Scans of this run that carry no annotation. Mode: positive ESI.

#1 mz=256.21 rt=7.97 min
164.1072 / 4, 206.1544 / 14, 224.1651 / 33, 256.2064 / 100

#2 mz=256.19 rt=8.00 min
164.1073 / 9, 206.1545 / 36, 224.1652 / 100

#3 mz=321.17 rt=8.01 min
119.0857 / 23, 157.1015 / 24, 159.1171 / 23, 187.1122 / 24, 243.1385 / 35,
257.1544 / 27, 275.1643 / 25, 303.1595 / 42, 303.1954 / 22, 321.1693 / 100

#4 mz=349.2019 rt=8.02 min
107.0858 / 43, 119.0859 / 46, 157.1015 / 41, 229.1223 / 38, 271.1346 / 43,
313.1802 / 39, 317.1413 / 40, 331.1542 / 40, 331.1911 / 75, 349.2013 / 100

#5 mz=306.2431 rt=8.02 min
99.0443 / 23, 145.1014 / 7, 164.1073 / 16, 165.0915 / 11, 166.0992 / 17,
185.1329 / 13, 247.1698 / 100, 260.2374 / 8, 288.2332 / 9, 306.2436 / 75

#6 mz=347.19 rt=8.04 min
81.0702 / 15, 107.0857 / 13, 157.1018 / 15, 283.1696 / 14, 287.1645 / 16,
287.8846 / 24, 291.1236 / 27, 301.1797 / 19, 329.1753 / 30, 347.1855 / 100

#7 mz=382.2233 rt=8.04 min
147.1170 / 9, 195.1383 / 9, 273.1852 / 21, 283.1696 / 8, 291.1957 / 17,
301.1800 / 24, 319.1904 / 18, 329.1758 / 7, 347.1864 / 100, 365.1973 / 55

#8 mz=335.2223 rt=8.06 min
95.0857 / 24, 173.1329 / 33, 205.1229 / 27, 217.1230 / 21, 219.1387 / 29,
243.1385 / 40, 299.2006 / 42, 305.2114 / 57, 317.2113 / 100, 335.2219 / 55

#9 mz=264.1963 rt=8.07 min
79.0546 / 72, 93.0701 / 19, 105.0701 / 31, 107.0858 / 78, 119.0858 / 22,
131.0858 / 51, 145.1015 / 22, 147.1172 / 100, 149.0965 / 19, 170.1180 / 59

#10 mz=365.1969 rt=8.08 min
107.0856 / 60, 119.0859 / 59, 145.1016 / 59, 161.0962 / 56, 171.1170 / 60,
227.1078 / 59, 287.1650 / 58, 301.1810 / 63, 347.1870 / 100, 365.1989 / 59

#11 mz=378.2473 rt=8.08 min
79.0546 / 66, 81.0702 / 100, 91.0544 / 65, 93.0702 / 88, 105.0701 / 81,
107.0858 / 63, 119.0858 / 66, 131.0858 / 82, 145.1014 / 81, 159.1171 / 72

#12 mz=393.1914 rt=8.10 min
119.0858 / 87, 121.1016 / 84, 145.1020 / 69, 165.0912 / 74, 171.1174 / 100,
173.0964 / 75, 229.1225 / 73, 317.1754 / 74, 349.2022 / 93, 377.1971 / 92

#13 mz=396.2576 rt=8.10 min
81.0702 / 89, 91.0544 / 88, 93.0701 / 100, 105.0701 / 97, 107.0858 / 74,
119.0858 / 84, 131.0858 / 100, 133.1015 / 69, 145.1015 / 89, 159.1173 / 81

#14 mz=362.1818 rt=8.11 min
87.0443 / 14, 155.0706 / 100, 173.0814 / 11, 241.1075 / 12, 259.1180 / 16,
345.1552 / 20

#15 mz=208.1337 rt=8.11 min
84.9600 / 100, 102.9705 / 16, 120.9811 / 5, 125.9865 / 20, 139.0756 / 7,
143.9971 / 34, 208.1336 / 98

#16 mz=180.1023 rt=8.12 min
120.0446 / 5, 137.0474 / 24, 152.0710 / 80, 165.0789 / 22, 180.1023 / 100

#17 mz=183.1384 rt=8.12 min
81.0702 / 4, 91.0544 / 7, 93.0701 / 100, 105.0701 / 8, 107.0858 / 7,
123.1171 / 5, 125.0964 / 67, 133.1014 / 58, 151.1121 / 22

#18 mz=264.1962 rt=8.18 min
79.0546 / 64, 105.0701 / 27, 107.0857 / 71, 119.0858 / 21, 131.0858 / 52,
145.1015 / 22, 147.1171 / 100, 149.0964 / 21, 170.1179 / 55, 264.1970 / 26

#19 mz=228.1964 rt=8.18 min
81.0702 / 39, 83.0858 / 39, 93.0701 / 14, 95.0857 / 100, 97.1014 / 26,
109.1014 / 65, 119.0858 / 20, 133.1015 / 21, 175.1485 / 75, 193.1591 / 29

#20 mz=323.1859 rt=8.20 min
107.0858 / 40, 133.1015 / 36, 157.1013 / 32, 245.1180 / 33, 245.1544 / 36,
263.1646 / 53, 287.1648 / 32, 287.2013 / 34, 305.1751 / 48, 323.1844 / 100

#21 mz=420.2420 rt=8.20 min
81.0702 / 52, 95.0858 / 60, 109.1014 / 62, 119.0341 / 100, 189.1642 / 95,
207.1747 / 53, 285.1887 / 93, 315.1625 / 67, 329.1783 / 43, 403.2161 / 76

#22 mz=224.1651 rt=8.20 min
138.0915 / 6, 152.1073 / 4, 163.0993 / 3, 164.1071 / 22, 178.1229 / 4,
206.1544 / 71, 224.1650 / 100

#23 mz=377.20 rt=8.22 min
81.0702 / 19, 107.0859 / 21, 109.0649 / 18, 119.0859 / 19, 133.1016 / 18,
145.1019 / 20, 299.1642 / 27, 313.1801 / 21, 359.1862 / 34, 377.1956 / 100

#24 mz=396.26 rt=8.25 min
81.0703 / 89, 93.0701 / 97, 119.0858 / 100, 133.1014 / 94, 159.1171 / 98,
301.1436 / 94, 333.1709 / 89, 347.1491 / 91, 361.2051 / 89, 379.1751 / 98

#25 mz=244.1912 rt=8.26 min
81.0701 / 7, 83.0857 / 8, 93.0700 / 7, 107.0856 / 6, 149.1327 / 30,
159.1170 / 6, 166.1592 / 23, 167.1432 / 15, 194.1541 / 6, 212.1647 / 100

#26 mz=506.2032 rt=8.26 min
149.0237 / 99, 189.0550 / 5, 207.0656 / 67, 265.1074 / 100

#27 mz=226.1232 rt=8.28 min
105.0338 / 100, 105.0701 / 28, 226.1233 / 21

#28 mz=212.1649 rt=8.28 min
81.0702 / 21, 83.0859 / 29, 93.0701 / 24, 107.0858 / 19, 121.1015 / 13,
149.1329 / 53, 166.1595 / 74, 167.1435 / 18, 184.1701 / 13, 212.1651 / 100

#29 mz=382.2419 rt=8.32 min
79.0546 / 86, 81.0702 / 98, 91.0544 / 98, 93.0701 / 98, 105.0701 / 100,
119.0857 / 100, 127.0214 / 99, 131.0858 / 98, 145.1013 / 90, 347.1859 / 94

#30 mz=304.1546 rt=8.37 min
147.0444 / 100, 149.0600 / 11, 173.0599 / 5, 223.1127 / 58, 241.1229 / 65,
269.1176 / 31, 287.1281 / 75, 304.1554 / 6

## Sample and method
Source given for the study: environmental samples
MS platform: Q Exactive
Sample: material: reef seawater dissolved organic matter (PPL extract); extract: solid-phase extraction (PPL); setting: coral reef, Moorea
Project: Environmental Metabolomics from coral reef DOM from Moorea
